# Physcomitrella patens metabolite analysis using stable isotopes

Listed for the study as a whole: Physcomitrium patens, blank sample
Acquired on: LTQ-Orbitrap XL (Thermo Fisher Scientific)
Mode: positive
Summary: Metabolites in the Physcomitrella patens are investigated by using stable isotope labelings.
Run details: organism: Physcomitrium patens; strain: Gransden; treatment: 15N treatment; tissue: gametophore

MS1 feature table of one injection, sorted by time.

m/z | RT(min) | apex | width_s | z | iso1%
287.071 | 15.27 | 6.7e4 | 8 | - | -
197.146 | 15.27 | 6.0e4 | 8 | - | -
338.181 | 15.27 | 4.9e4 | 10 | - | -
613.216 | 15.27 | 2.6e4 | 12 | 1 | 26
171.149 | 15.30 | 1.4e5 | 53 | - | -
325.186 | 15.30 | 1.2e5 | 10 | 1 | 14
163.133 | 15.30 | 1.1e5 | 10 | 1 | 8
370.244 | 15.30 | 8.5e4 | 10 | 1 | 12
342.212 | 15.30 | 8.2e4 | 8 | - | -
356.192 | 15.30 | 2.7e4 | 8 | - | -
348.129 | 15.34 | 6.9e4 | 10 | 1 | 15
298.150 | 15.34 | 5.3e4 | 8 | - | -
326.181 | 15.34 | 2.5e4 | 8 | - | -
379.163 | 15.38 | 4.6e4 | 8 | - | -
370.171 | 15.38 | 2.8e4 | 8 | - | -
375.092 | 15.41 | 9.4e4 | 11 | 1 | 16
961.356 | 15.41 | 4.7e4 | 8 | 1 | 55
414.161 | 15.43 | 1.1e5 | 9 | 1 | 24
210.160 | 15.43 | 1.0e5 | 5 | - | -
397.134 | 15.43 | 6.5e4 | 7 | - | -
406.296 | 15.43 | 5.4e4 | 29 | - | -
379.124 | 15.43 | 2.8e4 | 7 | - | -
481.181 | 15.43 | 2.7e4 | 8 | - | -
514.349 | 15.45 | 6.4e4 | 26 | 1 | 27
340.322 | 15.45 | 2.7e4 | 11 | - | -
578.005 | 15.45 | 2.7e4 | 7 | - | -
361.113 | 15.45 | 2.5e4 | 7 | - | -
133.086 | 15.48 | 1.7e5 | 7 | - | -
115.075 | 15.48 | 1.5e5 | 8 | - | -
340.197 | 15.48 | 1.0e5 | 8 | 1 | 12
343.277 | 15.48 | 7.9e4 | 12 | - | -
606.297 | 15.48 | 7.1e4 | 5 | - | -
195.546 | 15.48 | 6.1e4 | 5 | - | -
295.139 | 15.48 | 5.5e4 | 7 | - | -
317.225 | 15.48 | 5.2e4 | 7 | - | -
637.431 | 15.48 | 5.1e4 | 7 | - | -
349.058 | 15.48 | 3.9e4 | 5 | - | -
318.721 | 15.48 | 3.5e4 | 7 | - | -
385.035 | 15.48 | 3.1e4 | 8 | - | -
487.330 | 15.48 | 3.0e4 | 18 | - | -
343.350 | 15.48 | 2.8e4 | 17 | - | -
389.077 | 15.48 | 2.7e4 | 4 | - | -
343.324 | 15.50 | 8.4e4 | 8 | - | -
319.219 | 15.50 | 8.1e4 | 7 | - | -
170.153 | 15.50 | 8.0e4 | 12 | 2 | 36
343.266 | 15.50 | 5.5e4 | 14 | - | -
170.151 | 15.50 | 4.4e4 | 11 | 2 | 36
170.148 | 15.50 | 4.2e4 | 15 | - | -
339.336 | 15.50 | 4.0e4 | 10 | - | -
339.289 | 15.50 | 3.9e4 | 10 | - | -
339.348 | 15.50 | 2.7e4 | 7 | - | -
170.156 | 15.52 | 1.3e5 | 12 | 2 | 22
339.301 | 15.52 | 1.2e5 | 8 | 1 | 29
171.651 | 15.52 | 8.8e4 | 11 | - | -
325.186 | 15.52 | 7.4e4 | 8 | - | -
198.011 | 15.52 | 7.1e4 | 10 | - | -
158.961 | 15.52 | 6.8e4 | 221 | - | -
188.636 | 15.52 | 6.3e4 | 12 | - | -
342.293 | 15.52 | 6.1e4 | 12 | - | -
283.220 | 15.52 | 6.0e4 | 11 | - | -
282.223 | 15.52 | 4.9e4 | 12 | - | -
188.644 | 15.52 | 4.8e4 | 12 | - | -
577.878 | 15.52 | 4.6e4 | 8 | - | -
342.296 | 15.52 | 4.2e4 | 10 | - | -
577.923 | 15.52 | 4.0e4 | 8 | - | -
577.704 | 15.52 | 3.8e4 | 8 | 3 | 78
188.651 | 15.52 | 3.5e4 | 17 | - | -
188.602 | 15.52 | 3.2e4 | 12 | - | -
343.261 | 15.52 | 3.1e4 | 17 | - | -
577.806 | 15.52 | 2.9e4 | 7 | - | -
577.996 | 15.52 | 2.8e4 | 11 | - | -
406.134 | 15.52 | 2.6e4 | 11 | - | -
172.160 | 15.54 | 2.0e5 | 14 | 2 | 19
172.143 | 15.54 | 1.1e5 | 7 | - | -
172.164 | 15.54 | 9.1e4 | 8 | 2 | 22
188.624 | 15.54 | 6.5e4 | 12 | - | -
188.632 | 15.54 | 6.3e4 | 12 | - | -
188.628 | 15.54 | 6.2e4 | 12 | - | -
188.621 | 15.54 | 6.0e4 | 12 | - | -
188.617 | 15.54 | 5.6e4 | 12 | - | -
188.641 | 15.54 | 5.6e4 | 12 | - | -
188.613 | 15.54 | 4.8e4 | 12 | - | -
188.647 | 15.54 | 4.3e4 | 12 | - | -
223.086 | 15.54 | 4.2e4 | 18 | - | -
172.179 | 15.54 | 4.2e4 | 5 | - | -
188.609 | 15.54 | 4.1e4 | 12 | - | -
172.131 | 15.54 | 4.0e4 | 14 | - | -
172.127 | 15.54 | 3.9e4 | 12 | - | -
188.605 | 15.54 | 3.8e4 | 12 | - | -
172.129 | 15.54 | 3.3e4 | 8 | - | -
172.182 | 15.54 | 3.1e4 | 12 | - | -
197.327 | 15.54 | 3.0e4 | 8 | - | -
188.598 | 15.54 | 2.8e4 | 12 | - | -
188.656 | 15.54 | 2.6e4 | 12 | - | -
172.148 | 15.57 | 2.1e5 | 7 | 2 | 15
419.077 | 15.57 | 1.5e5 | 11 | 1 | 22
255.235 | 15.57 | 1.4e5 | 11 | 1 | 16
253.204 | 15.57 | 1.1e5 | 12 | - | -
269.214 | 15.57 | 1.1e5 | 12 | 1 | 13
281.235 | 15.57 | 1.0e5 | 11 | - | -
344.295 | 15.57 | 7.9e4 | 8 | - | -
172.176 | 15.57 | 7.4e4 | 10 | - | -
155.120 | 15.57 | 7.3e4 | 12 | - | -
172.132 | 15.57 | 7.1e4 | 8 | - | -
252.243 | 15.57 | 6.9e4 | 12 | - | -
266.223 | 15.57 | 5.9e4 | 11 | - | -
577.976 | 15.57 | 5.5e4 | 11 | - | -
188.638 | 15.57 | 5.1e4 | 15 | - | -
172.121 | 15.57 | 5.0e4 | 14 | - | -
172.137 | 15.57 | 4.8e4 | 8 | - | -
172.171 | 15.57 | 4.3e4 | 12 | - | -
172.186 | 15.57 | 3.7e4 | 11 | - | -
172.135 | 15.57 | 3.5e4 | 14 | - | -
154.123 | 15.57 | 3.4e4 | 11 | - | -
253.240 | 15.57 | 3.4e4 | 11 | - | -
198.006 | 15.57 | 3.2e4 | 12 | - | -
188.653 | 15.57 | 3.1e4 | 18 | - | -
472.623 | 15.57 | 2.9e4 | 14 | - | -
172.147 | 15.59 | 1.7e5 | 12 | 2 | 18
172.166 | 15.59 | 9.3e4 | 5 | 2 | 22
211.157 | 15.59 | 9.2e4 | 14 | - | -
172.141 | 15.59 | 8.4e4 | 10 | - | -
172.139 | 15.59 | 7.0e4 | 12 | - | -
172.168 | 15.59 | 5.9e4 | 11 | - | -
172.168 | 15.59 | 5.7e4 | 11 | - | -
445.134 | 15.59 | 4.7e4 | 7 | - | -
280.229 | 15.59 | 4.3e4 | 11 | - | -
172.123 | 15.59 | 4.0e4 | 12 | - | -
254.237 | 15.59 | 3.7e4 | 12 | - | -
198.008 | 15.59 | 3.5e4 | 11 | - | -
578.141 | 15.59 | 3.1e4 | 8 | - | -
188.658 | 15.59 | 2.8e4 | 16 | - | -
267.220 | 15.59 | 2.7e4 | 7 | - | -
578.121 | 15.59 | 2.6e4 | 11 | - | -
284.224 | 15.59 | 2.6e4 | 14 | - | -
221.115 | 15.61 | 1.5e5 | 7 | - | -
298.150 | 15.61 | 1.3e5 | 7 | - | -
402.308 | 15.61 | 4.3e4 | 26 | - | -
613.216 | 15.61 | 3.5e4 | 23 | - | -
341.298 | 15.61 | 3.0e4 | 18 | - | -
309.097 | 15.61 | 3.0e4 | 7 | - | -
510.361 | 15.64 | 2.8e4 | 27 | - | -
390.288 | 15.66 | 1.6e5 | 10 | - | -
414.161 | 15.66 | 1.0e5 | 9 | 1 | 19
379.124 | 15.66 | 4.6e4 | 7 | - | -
171.149 | 15.71 | 9.7e4 | 17 | - | -
243.082 | 15.71 | 4.5e4 | 7 | - | -
391.109 | 15.71 | 4.1e4 | 7 | - | -
317.082 | 15.76 | 1.5e5 | 7 | 1 | 14
316.085 | 15.76 | 4.9e4 | 7 | - | -
123.024 | 15.76 | 2.6e4 | 7 | - | -
241.182 | 15.78 | 1.4e5 | 11 | 1 | 11
443.158 | 15.78 | 7.9e4 | 9 | 1 | 16
238.191 | 15.78 | 6.2e4 | 12 | 1 | 12
379.277 | 15.78 | 4.8e4 | 20 | 1 | 17
343.290 | 15.78 | 4.5e4 | 10 | - | -
375.289 | 15.78 | 2.6e4 | 12 | - | -
361.077 | 15.81 | 1.2e5 | 8 | 1 | 12
406.134 | 15.81 | 6.1e4 | 9 | 1 | 19
298.150 | 15.86 | 5.5e4 | 7 | - | -
459.135 | 15.86 | 2.8e4 | 8 | 1 | 23
522.182 | 15.92 | 1.3e5 | 9 | 1 | 22
147.044 | 15.92 | 1.2e5 | 7 | 1 | 10
263.126 | 15.92 | 8.5e4 | 9 | - | -
353.144 | 15.92 | 3.2e4 | 9 | - | -
180.138 | 15.92 | 3.2e4 | 11 | - | -
392.088 | 15.92 | 3.1e4 | 9 | - | -
505.155 | 15.92 | 3.1e4 | 7 | - | -
370.171 | 15.92 | 2.6e4 | 9 | - | -
317.113 | 15.95 | 1.3e5 | 10 | 1 | 12
316.116 | 15.95 | 7.0e4 | 10 | 1 | 12
499.054 | 15.95 | 4.7e4 | 12 | 1 | 26
356.155 | 15.95 | 4.5e4 | 8 | - | -
283.081 | 15.95 | 4.5e4 | 9 | - | -
339.129 | 15.95 | 4.1e4 | 8 | - | -
325.186 | 15.95 | 4.0e4 | 9 | - | -
384.187 | 15.95 | 3.6e4 | 12 | 1 | 12
315.119 | 15.95 | 2.8e4 | 10 | - | -
487.047 | 15.95 | 2.6e4 | 8 | - | -
182.985 | 15.98 | 2.1e5 | 23 | - | -
171.149 | 15.98 | 1.2e5 | 12 | - | -
363.269 | 15.98 | 3.2e4 | 12 | - | -
329.284 | 15.98 | 2.7e4 | 10 | - | -
302.196 | 16.01 | 3.8e4 | 10 | - | -
325.296 | 16.01 | 3.3e4 | 10 | - | -
269.128 | 16.01 | 3.0e4 | 8 | - | -
384.150 | 16.01 | 2.6e4 | 8 | - | -
413.156 | 16.05 | 3.1e4 | 7 | - | -
275.773 | 16.05 | 2.5e4 | 9 | - | -
360.165 | 16.09 | 1.9e5 | 12 | 1 | 17
273.087 | 16.09 | 6.5e4 | 9 | - | -
315.108 | 16.09 | 5.0e4 | 12 | - | -
312.165 | 16.09 | 3.9e4 | 14 | 1 | 11
415.032 | 16.09 | 3.0e4 | 9 | - | -
182.985 | 16.13 | 1.9e5 | 9 | 1 | 6
349.253 | 16.13 | 1.3e5 | 9 | 1 | 23
171.149 | 16.13 | 1.3e5 | 9 | - | -
345.265 | 16.13 | 1.1e5 | 9 | 1 | 22
348.256 | 16.13 | 6.5e4 | 9 | 1 | 20
175.130 | 16.13 | 6.5e4 | 12 | 2 | 19
